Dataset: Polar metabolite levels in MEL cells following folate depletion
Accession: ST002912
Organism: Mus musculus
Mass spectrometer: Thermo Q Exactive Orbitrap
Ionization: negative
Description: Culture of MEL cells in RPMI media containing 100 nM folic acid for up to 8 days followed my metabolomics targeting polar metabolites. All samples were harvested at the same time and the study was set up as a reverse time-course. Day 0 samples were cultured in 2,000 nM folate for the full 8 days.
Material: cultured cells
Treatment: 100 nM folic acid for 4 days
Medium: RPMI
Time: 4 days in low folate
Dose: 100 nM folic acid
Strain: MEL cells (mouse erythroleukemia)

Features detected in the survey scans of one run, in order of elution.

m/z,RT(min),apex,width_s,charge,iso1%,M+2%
218.115,4.41,4.7e4,12,-,-,-
262.068,4.41,4.3e4,47,-,-,-
323.151,4.41,3.7e4,82,-,-,-
272.884,4.41,3.6e4,117,-,-,-
297.104,4.41,2.8e4,12,-,-,-
238.010,4.41,2.8e4,31,-,-,-
116.929,4.44,4.5e5,28,-,-,-
281.100,4.44,1.3e5,46,-,-,-
155.047,4.44,9.0e4,29,-,-,-
306.030,4.44,6.1e4,26,-,-,-
146.083,4.44,4.5e4,35,-,-,-
381.375,4.44,4.4e4,101,-,-,-
202.092,4.44,3.8e4,26,-,-,-
295.997,4.44,3.0e4,15,-,-,-
764.529,4.44,3.0e4,25,-,-,-
200.174,4.44,2.8e4,17,-,-,-
259.921,4.44,2.8e4,9,-,-,-
193.088,4.44,2.8e4,50,-,-,-
240.086,4.46,2.2e5,39,-,-,-
177.041,4.46,6.6e4,46,-,-,-
392.121,4.46,5.7e4,46,-,-,-
256.060,4.46,4.5e4,23,-,-,-
155.108,4.46,4.4e4,124,-,-,-
191.029,4.46,3.5e4,35,-,-,-
313.175,4.46,3.4e4,35,-,-,-
107.934,4.46,3.4e4,94,-,-,-
227.166,4.46,3.2e4,48,-,-,-
225.150,4.46,2.9e4,68,-,-,-
235.134,4.46,2.6e4,6,-,-,-
96.978,4.48,4.9e5,12,-,-,-
296.101,4.48,1.9e5,19,-,-,-
307.196,4.48,5.0e4,39,-,-,-
221.094,4.48,4.6e4,19,-,-,-
341.197,4.48,3.2e4,146,-,-,-
281.177,4.48,2.7e4,12,-,-,-
134.009,4.51,9.3e4,29,-,-,-
174.955,4.51,7.0e4,15,-,-,-
218.093,4.51,5.1e4,13,-,-,-
275.168,4.51,4.2e4,74,-,-,-
244.100,4.51,3.6e4,39,-,-,-
135.051,4.51,2.9e4,17,-,-,-
237.150,4.51,2.9e4,36,-,-,-
232.925,4.53,4.8e5,7,-,-,-
310.903,4.53,1.7e5,6,-,-,-
277.018,4.53,1.4e5,12,-,-,-
194.940,4.53,1.3e5,7,-,-,-
173.958,4.53,1.3e5,9,-,-,-
233.925,4.53,6.6e4,6,-,-,-
92.975,4.53,4.3e4,22,-,-,-
126.056,4.53,3.2e4,42,-,-,-
136.052,4.53,3.2e4,19,-,-,-
133.051,4.56,3.7e4,12,-,-,-
99.009,4.58,4.8e5,100,-,-,-
168.053,4.58,1.7e5,15,-,-,-
279.085,4.58,1.4e5,20,-,-,-
144.103,4.58,7.1e4,20,-,-,-
248.081,4.58,5.9e4,42,-,-,-
219.101,4.58,3.3e4,31,-,-,-
226.109,4.58,3.1e4,42,-,-,-
95.012,4.61,3.7e4,91,-,-,-
178.994,4.61,3.0e4,22,-,-,-
134.048,4.63,3.3e5,29,-,-,-
411.043,4.63,1.1e5,22,-,-,-
164.058,4.63,8.8e4,22,-,-,-
515.197,4.63,5.4e4,28,-,-,-
360.081,4.63,4.1e4,16,-,-,-
132.049,4.63,3.3e4,25,-,-,-
176.058,4.63,3.2e4,17,-,-,-
91.030,4.63,2.7e4,15,-,-,-
244.131,4.63,2.6e4,19,-,-,-
358.065,4.65,7.2e4,15,-,-,-
250.979,4.65,6.8e4,26,-,-,-
443.069,4.65,3.8e4,22,-,-,-
265.063,4.65,3.6e4,36,-,-,-
210.987,4.68,1.3e5,23,-,-,-
182.992,4.68,1.2e5,30,-,-,-
501.181,4.68,3.8e4,32,-,-,-
253.020,4.68,2.8e4,17,-,-,-
152.981,4.70,9.2e4,36,-,-,-
107.037,4.70,6.9e4,22,-,-,-
138.988,4.70,5.9e4,65,-,-,-
320.957,4.70,4.2e4,32,-,-,-
295.183,4.70,4.0e4,61,-,-,-
261.150,4.70,3.4e4,99,-,-,-
198.965,4.70,3.2e4,12,-,-,-
168.955,4.70,2.7e4,17,-,-,-
135.971,4.73,4.2e5,320,-,-,-
149.046,4.73,2.3e5,32,-,-,-
288.930,4.73,1.1e5,26,-,-,-
381.033,4.73,9.5e4,20,-,-,-
287.042,4.73,7.9e4,23,-,-,-
395.048,4.73,7.8e4,36,-,-,-
174.017,4.73,6.7e4,216,-,-,-
301.141,4.73,6.7e4,23,-,-,-
139.002,4.73,5.0e4,29,-,-,-
213.125,4.73,5.0e4,33,-,-,-
186.041,4.73,4.7e4,23,-,-,-
455.161,4.73,3.8e4,25,-,-,-
243.013,4.75,1.5e5,29,-,-,-
389.018,4.75,7.9e4,15,-,-,-
